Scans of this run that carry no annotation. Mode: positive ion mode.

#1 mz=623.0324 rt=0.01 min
> 10 %: 86.9828; 269.9378; 289.9440; 290.9276; 331.9510; 393.9703; 413.9797; 414.9664; 415.9734; 455.9878; 476.0015; 477.1015; 477.9885; 478.9940; 540.0072; 541.0068; 558.0195; 623.0360

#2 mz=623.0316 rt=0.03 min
> 10 %: 291.9370; 309.9450; 353.9493; 393.9756; 413.9765; 415.9737; 455.9836; 475.9939; 477.9860; 540.0049; 558.0073; 623.0358
≤ 10 %: 227.9837; 230.9256; 245.9333; 354.9412; 541.0045; 588.4387

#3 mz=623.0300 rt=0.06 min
> 10 %: 208.0247; 308.9948; 328.8255; 373.9649; 393.9666; 415.9705; 449.9615; 455.9860; 457.9814; 475.9877; 477.9928; 485.8723; 540.0075; 540.0966; 541.0073; 558.0153; 602.0208; 623.0359

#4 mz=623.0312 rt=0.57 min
> 10 %: 125.0039; 229.9269; 291.9356; 331.9681; 351.9667; 352.9486; 393.9673; 413.9706; 415.9745; 455.9866; 475.9978; 477.9904; 478.9917; 540.0087; 558.0217; 623.0302
≤ 10 %: 329.9551; 538.0388

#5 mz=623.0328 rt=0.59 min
> 10 %: 181.9501; 248.9809; 287.9431; 289.9454; 331.9529; 351.9615; 393.9681; 394.9878; 415.9688; 416.0092; 455.9915; 475.9918; 477.9874; 509.2387; 540.0060; 541.0053; 558.0181; 623.0316

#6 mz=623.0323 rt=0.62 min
> 10 %: 240.9277; 271.0496; 292.9177; 312.0111; 331.9568; 351.9609; 353.9620; 393.9702; 413.9760; 455.9923; 457.9890; 475.9900; 477.9889; 478.9983; 540.0089; 541.0090; 558.0173; 623.0292

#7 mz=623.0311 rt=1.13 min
> 10 %: 247.9393; 288.9204; 311.9454; 351.9667; 352.9425; 371.9738; 393.9770; 413.9677; 415.9769; 455.9883; 458.0336; 475.9918; 477.9903; 540.0042; 541.0037; 542.0201; 558.0161; 623.0303

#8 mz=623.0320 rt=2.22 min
> 10 %: 171.9529; 248.9812; 289.9431; 291.9843; 393.9647; 455.9955; 476.0031; 477.9931; 519.5260; 540.0077; 541.0071; 558.0159; 561.0052; 619.1941; 623.0308
≤ 10 %: 290.9255; 413.9821; 457.9726

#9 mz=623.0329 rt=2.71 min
> 10 %: 100.0364; 204.9753; 288.9928; 327.9646; 331.9519; 340.0252; 351.9559; 393.9678; 413.9845; 415.9792; 421.1004; 477.9897; 493.9928; 540.0083; 540.9992; 558.0153; 621.2736; 623.0303

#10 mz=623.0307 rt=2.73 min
> 10 %: 125.9912; 289.9389; 290.0074; 351.9677; 377.9539; 413.9842; 414.9713; 415.9713; 424.0382; 457.9898; 475.9898; 477.9917; 540.0052; 541.0098; 558.0185; 559.0208; 610.9708; 623.0316

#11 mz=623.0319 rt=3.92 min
> 10 %: 125.9910; 217.1333; 259.1169; 269.9635; 287.9445; 331.9478; 337.1645; 383.2318; 393.9709; 415.9626; 442.8506; 455.9908; 475.9874; 477.9933; 540.0029; 541.0013; 558.0125; 623.0340

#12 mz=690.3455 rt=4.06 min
> 10 %: 136.0780; 147.0743; 195.0760; 207.1078; 212.1074; 229.1573; 300.1524; 312.9703; 341.1848; 370.2420; 440.2501; 458.2272; 491.0042; 493.1295; 497.1992; 527.2486; 568.2387; 599.0466

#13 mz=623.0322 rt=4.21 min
> 10 %: 164.9206; 188.9582; 245.9456; 289.9465; 290.9337; 333.9532; 351.9611; 353.9136; 395.9717; 415.9702; 455.9873; 475.9969; 477.9971; 498.2318; 540.0049; 557.0062; 558.0143; 623.0302

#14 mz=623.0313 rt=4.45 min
> 10 %: 120.0842; 136.0850; 219.1507; 231.1138; 247.9545; 257.9795; 299.1889; 329.9659; 330.1826; 393.9683; 394.0226; 413.9763; 415.9825; 455.9871; 510.3068; 540.0024; 558.0229; 623.0356

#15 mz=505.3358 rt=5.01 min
> 10 %: 121.0856; 162.0435; 200.9189; 505.3334
≤ 10 %: 142.0955; 145.0490; 189.0156; 198.0160; 267.1948; 277.2170; 299.1199; 301.1587; 338.1037; 339.2194; 358.0693; 360.1675; 376.2211; 414.2741

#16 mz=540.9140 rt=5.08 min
> 10 %: 153.0016; 200.9560; 202.9542; 210.0660; 211.0691; 352.9479; 353.9505; 354.9477; 379.0321; 380.0356; 381.0308; 382.0378; 442.9337; 444.9265; 538.9182; 540.9130
≤ 10 %: 226.0673; 355.9475

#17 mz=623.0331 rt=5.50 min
> 10 %: 93.8562; 125.9925; 206.9740; 232.9266; 239.9474; 331.9492; 391.2237; 393.9683; 413.9658; 415.9692; 455.9877; 475.9963; 477.9971; 478.9894; 540.0047; 558.0171; 621.4086; 623.0278

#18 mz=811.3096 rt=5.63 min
> 10 %: 409.1583; 425.1350; 426.1397; 427.1384
≤ 10 %: 207.8728; 406.3069; 410.1640; 425.2032; 531.2036; 536.9966

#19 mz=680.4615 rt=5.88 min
> 10 %: 115.0298; 130.9992; 134.0173; 134.9972; 174.8822; 389.2092; 390.9288; 409.1562; 410.1628; 438.7445; 463.0127; 526.1716; 527.0246; 529.0573; 566.1257; 676.7022; 678.4097; 680.4608

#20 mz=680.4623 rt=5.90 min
> 10 %: 158.9083; 175.0293; 177.0390; 234.9787; 409.1608; 409.1889; 439.2004; 524.7815; 525.0502; 536.7064; 580.9926; 587.0021; 587.1851; 599.0166; 608.3745; 622.0565; 671.7158; 680.4559

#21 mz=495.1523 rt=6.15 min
> 10 %: 184.0721; 278.1413; 282.8755; 324.2245; 351.9980; 354.1457; 437.1945; 437.2485; 438.1962; 449.2327
≤ 10 %: 185.9916; 280.9630; 336.8841; 367.2607; 391.1963; 409.1754; 439.1948; 445.1090

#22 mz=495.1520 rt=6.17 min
> 10 %: 129.0453; 184.0719; 185.0791; 258.8901; 326.2750; 333.2998; 375.3310; 437.1908; 438.1983
≤ 10 %: 244.1564; 295.1521; 305.0243; 354.9354; 401.1627; 423.1713; 433.0050; 437.2460; 473.1840

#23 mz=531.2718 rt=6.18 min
> 10 %: 119.0883; 437.1953; 438.1968; 439.2030
≤ 10 %: 131.0021; 196.8625; 249.2048; 253.1491; 270.1370; 299.1819; 301.1449; 310.8777; 345.1432; 392.1679; 409.8369; 411.9926; 440.8790; 491.1008

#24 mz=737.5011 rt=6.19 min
> 10 %: 437.1916; 438.1965; 439.1920; 737.5005
≤ 10 %: 133.0617; 166.9768; 167.0282; 208.9288; 282.1435; 371.1294; 431.7936; 437.0724; 437.2789; 437.3138; 438.7693; 560.2004; 600.4868; 666.1992

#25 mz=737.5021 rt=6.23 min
> 10 %: 129.0567; 144.0667; 164.0080; 184.0734; 195.1148; 324.1349; 437.1942; 437.2468; 438.1973; 438.2535; 439.1956; 471.8618; 495.4009; 530.9841; 644.0101; 725.5350; 737.5006
≤ 10 %: 516.7799

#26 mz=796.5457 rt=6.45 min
> 10 %: 115.9632; 131.0013; 137.0976; 207.0195; 328.9803; 380.2102; 446.9934; 457.2218; 484.0597; 497.0873; 511.0831; 542.9921; 557.0429; 619.9261; 637.3448; 759.0560; 794.4327; 796.5485

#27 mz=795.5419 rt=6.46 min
> 10 %: 131.0765; 169.0213; 173.1279; 175.1325; 195.0138; 233.1709; 322.7405; 406.7639; 408.3049; 445.8177; 466.5266; 472.1292; 482.2904; 540.8176; 553.8575; 621.1547; 792.1993; 795.5460

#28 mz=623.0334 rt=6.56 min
> 10 %: 155.8982; 225.1531; 269.9377; 282.2672; 309.9460; 310.0090; 314.9601; 331.9473; 373.9694; 393.9672; 394.0359; 455.9849; 456.9757; 475.9923; 477.9868; 540.0039; 621.4216; 623.0317

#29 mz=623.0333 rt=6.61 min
> 10 %: 123.9945; 204.9708; 245.9322; 300.2898; 332.9511; 393.9715; 414.9591; 422.8929; 450.2144; 475.9884; 477.9836; 498.0186; 540.0084; 558.0167; 562.0649; 621.2641; 621.3003; 623.0303

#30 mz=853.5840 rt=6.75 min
> 10 %: 101.0667; 115.0786; 175.1302; 176.1353; 233.1748; 459.2040; 494.2498; 575.4944; 637.1431; 668.1181; 684.2088; 689.3035; 725.5383; 733.1183; 797.6115; 807.9841; 853.5852
≤ 10 %: 753.9210

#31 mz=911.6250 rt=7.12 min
> 10 %: 86.1023; 99.1020; 114.0999; 115.0361; 175.1371; 184.0792; 279.0134; 317.0694; 357.9448; 387.2817; 442.9469; 451.2693; 457.2005; 493.3538; 598.4909; 658.3004; 725.5583; 911.6204

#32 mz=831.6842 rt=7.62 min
> 10 %: 104.1090; 134.0241; 140.0696; 164.9613; 166.9767; 184.0724; 204.0869; 312.1474; 328.0472; 473.1662; 633.5667; 666.4830; 675.4714; 689.6226; 689.6522; 719.2350; 757.5726; 801.0692

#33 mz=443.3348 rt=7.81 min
> 10 %: 84.0763; 130.9969; 174.1154; 184.1796; 236.1657; 283.2593; 284.2670; 293.7092; 301.2829; 329.1574; 340.3292; 341.3304; 399.2221; 426.2560; 441.4134; 443.3345
≤ 10 %: 285.2709; 440.4000

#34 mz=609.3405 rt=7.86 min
> 10 %: 184.0719; 220.9022; 221.1416; 241.0295; 322.2732; 365.2255; 511.2637; 520.1340; 576.0829; 609.3400
≤ 10 %: 234.9150; 264.1622; 271.9338; 395.1142; 432.8481; 444.2414; 467.2315; 505.2452

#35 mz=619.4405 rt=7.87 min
> 10 %: 168.0035; 188.0141; 206.1484; 280.8698; 296.8109; 306.1678; 322.2686; 331.9543; 357.0622; 373.9768; 413.9850; 415.9630; 455.9950; 463.1884; 475.9912; 477.9857; 540.0037; 619.4448

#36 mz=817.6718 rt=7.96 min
> 10 %: 104.1069; 125.0014; 184.0731; 675.6313
≤ 10 %: 51.0067; 157.1266; 312.7869; 445.1838; 460.2318; 468.2065; 544.8046; 554.3063; 574.4846; 579.2590; 725.5466; 725.6945; 815.6885; 817.6839

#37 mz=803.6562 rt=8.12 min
> 10 %: 184.0734; 185.0737; 549.5065
≤ 10 %: 123.1263; 144.1718; 175.1479; 184.1986; 264.2624; 321.1464; 331.3430; 362.1207; 396.3954; 542.4974; 548.4725; 573.4664; 605.6472; 666.0818; 801.4979

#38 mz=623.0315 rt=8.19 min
> 10 %: 83.0895; 186.1463; 247.1820; 252.0688; 274.9317; 291.9370; 332.1760; 351.9583; 393.9691; 415.0287; 437.2431; 440.3745; 475.9935; 477.9942; 540.0071; 558.0198; 563.9999; 623.0309

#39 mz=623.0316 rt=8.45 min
> 10 %: 95.0829; 103.0085; 127.8444; 168.0109; 175.0292; 184.0718; 221.1323; 251.0657; 349.9641; 393.9657; 455.9803; 475.9905; 477.9865; 480.3493; 540.0100; 541.0120; 558.0246; 623.0296

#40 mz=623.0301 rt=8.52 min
> 10 %: 184.0699; 245.9360; 264.2878; 268.9781; 281.1525; 292.9190; 293.1436; 327.1692; 353.2740; 373.9684; 377.2932; 415.9660; 456.0013; 475.9908; 540.0039; 541.0170; 558.0095; 623.0337

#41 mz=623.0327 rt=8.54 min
> 10 %: 183.9694; 184.0763; 226.9855; 267.1528; 316.9427; 331.9514; 355.2840; 413.9684; 415.9756; 475.9998; 478.0267; 491.0527; 526.3727; 540.0073; 540.0807; 542.0255; 558.0179; 623.0294

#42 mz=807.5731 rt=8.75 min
> 10 %: 184.0739; 185.0759
≤ 10 %: 86.1080; 186.0783; 192.1468; 214.0834; 256.9651; 271.0199; 277.2104; 283.0192; 332.2337; 509.2518; 575.5031; 603.5342; 625.5112; 648.5858; 689.6526; 787.5237

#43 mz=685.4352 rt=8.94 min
> 10 %: 86.0988; 184.0747; 233.0307; 237.2241; 265.9325; 293.2259; 545.4416; 685.4351
≤ 10 %: 195.1316; 197.1276; 233.1786; 282.2808; 328.2891; 350.2735; 418.1772; 566.2728; 609.3956; 668.0279

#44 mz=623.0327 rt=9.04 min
> 10 %: 111.0439; 121.0614; 149.9690; 235.1707; 247.2784; 268.9873; 333.9457; 374.9725; 411.9761; 455.9887; 475.9910; 477.9887; 506.4068; 540.0034; 540.1056; 558.0141; 577.3853; 623.0262

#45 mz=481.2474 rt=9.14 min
> 10 %: 135.0827; 217.0868; 246.1266; 337.7895; 360.4242; 478.4220; 481.2456
≤ 10 %: 215.1522; 225.0458; 235.0468; 255.1171; 275.0850; 309.1313; 354.2878; 443.2070; 449.3506; 462.4142; 479.5313

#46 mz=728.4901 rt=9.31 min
> 10 %: 86.1005; 117.0906; 175.1361; 184.0732; 186.1279; 206.0568; 215.1432; 233.1782; 251.1508; 587.4646; 589.5200; 635.5509; 685.4365; 686.4352; 687.4521; 725.3788; 725.5586; 726.0161

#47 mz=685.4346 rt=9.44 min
> 10 %: 179.1800; 685.4369
≤ 10 %: 87.0440; 89.0565; 157.1243; 201.0739; 260.1646; 273.0822; 318.2070; 392.9201; 403.2357; 412.9494; 496.2746; 550.4853; 553.3293; 554.9530; 633.4072; 642.3436

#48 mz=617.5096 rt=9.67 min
> 10 %: 145.1062; 163.9008; 167.0229; 173.1172; 206.1423; 252.1629; 266.0000; 282.8282; 284.2541; 319.1860; 334.3234; 373.9598; 417.3717; 477.9935; 540.0046; 558.0196; 615.4427; 615.5740

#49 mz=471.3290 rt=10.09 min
> 10 %: 83.0478; 120.0794; 123.1153; 162.9026; 168.1246; 197.0132; 198.9908; 218.1279; 235.2107; 251.0662; 256.2646; 263.1133; 329.1937; 354.8382; 370.3529; 397.8216; 469.3922; 471.3271

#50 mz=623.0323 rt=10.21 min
> 10 %: 106.9701; 165.1760; 198.9739; 210.1116; 252.2770; 264.2690; 283.2749; 290.9265; 374.9730; 455.9869; 477.9903; 540.0089; 541.0111; 558.0181; 573.3685; 619.4567; 620.7587; 623.0289

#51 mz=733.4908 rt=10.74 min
> 10 %: 104.1091; 117.0942; 157.1220; 175.1320; 177.1132; 184.0720; 206.1340; 215.1624; 264.1815; 590.5347; 615.4887; 617.5133; 696.0227; 716.5301; 730.6626; 731.5148; 731.5999; 733.4941

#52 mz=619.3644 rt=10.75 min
> 10 %: 109.1024; 111.1215; 264.2674; 280.0873; 282.2806; 283.2820; 292.9194; 320.3168; 393.9689; 412.3477; 413.9829; 540.0162; 573.3530; 616.4934; 616.5959; 617.5071; 617.5929; 619.3688

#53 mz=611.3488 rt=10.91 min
> 10 %: 87.0437; 263.1920; 281.2958; 306.0176; 313.1820; 313.2659; 314.1831; 328.3459; 337.2375; 497.3620; 534.3829; 553.3839; 554.3932; 555.3864; 572.4756; 575.4902; 608.5865; 609.3413

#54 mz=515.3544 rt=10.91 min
> 10 %: 106.0365; 163.1103; 243.0887; 284.2776; 298.8858; 352.2920; 358.1553; 363.7863; 382.7952; 409.7879; 416.8115; 419.2297; 473.3476; 480.3274; 495.4620; 512.5155; 513.3414; 515.3568

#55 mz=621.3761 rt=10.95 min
> 10 %: 131.0341; 148.1173; 153.1724; 250.2642; 251.2484; 264.2671; 268.2971; 313.1790; 353.9507; 358.3699; 395.2874; 477.9824; 515.3160; 541.0437; 553.3844; 618.5311; 618.5957; 619.3638

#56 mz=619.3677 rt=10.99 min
> 10 %: 264.2693; 265.2714; 331.2162; 365.1264; 365.1986; 524.2445; 534.3790; 540.0090; 553.3929; 559.5422; 559.7867; 581.4434; 594.8741; 616.5705; 617.3876; 617.5067; 617.5567; 619.3717

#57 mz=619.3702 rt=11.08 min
> 10 %: 264.2686; 282.2845; 298.1175; 313.1817; 335.3030; 352.0246; 378.2410; 410.1757; 471.3445; 474.0024; 540.0071; 557.9786; 558.0135; 573.3753; 616.5007; 616.5620; 617.4975; 619.3655

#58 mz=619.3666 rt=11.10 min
> 10 %: 113.9598; 172.0519; 191.1477; 207.1769; 264.2683; 271.9334; 277.1506; 282.2837; 336.9530; 434.9596; 452.4611; 494.0518; 517.6293; 540.0046; 558.0307; 573.3697; 616.5592; 619.3654

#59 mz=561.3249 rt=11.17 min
> 10 %: 242.2807; 251.1760; 252.2736; 264.2691; 282.2748; 299.3000; 309.3306; 310.3061; 395.2875; 469.4033; 474.2739; 496.3831; 515.3205; 546.3975; 558.7897; 559.3889; 559.5169; 561.3271

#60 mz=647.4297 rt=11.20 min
> 10 %: 262.2584; 264.2696; 265.2694; 282.2796; 283.2883; 647.4357
≤ 10 %: 97.1017; 201.1499; 263.9616; 266.2782; 284.2807; 310.3274; 335.2293; 366.3770; 546.7786; 628.6093; 629.5952; 645.5259

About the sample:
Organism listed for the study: Homo sapiens
Acquired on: maXis
Preparation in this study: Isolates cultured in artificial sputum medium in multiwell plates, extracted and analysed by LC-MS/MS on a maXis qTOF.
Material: culture
Medium: artificial sputum medium
Project: CF Strains ASM Media
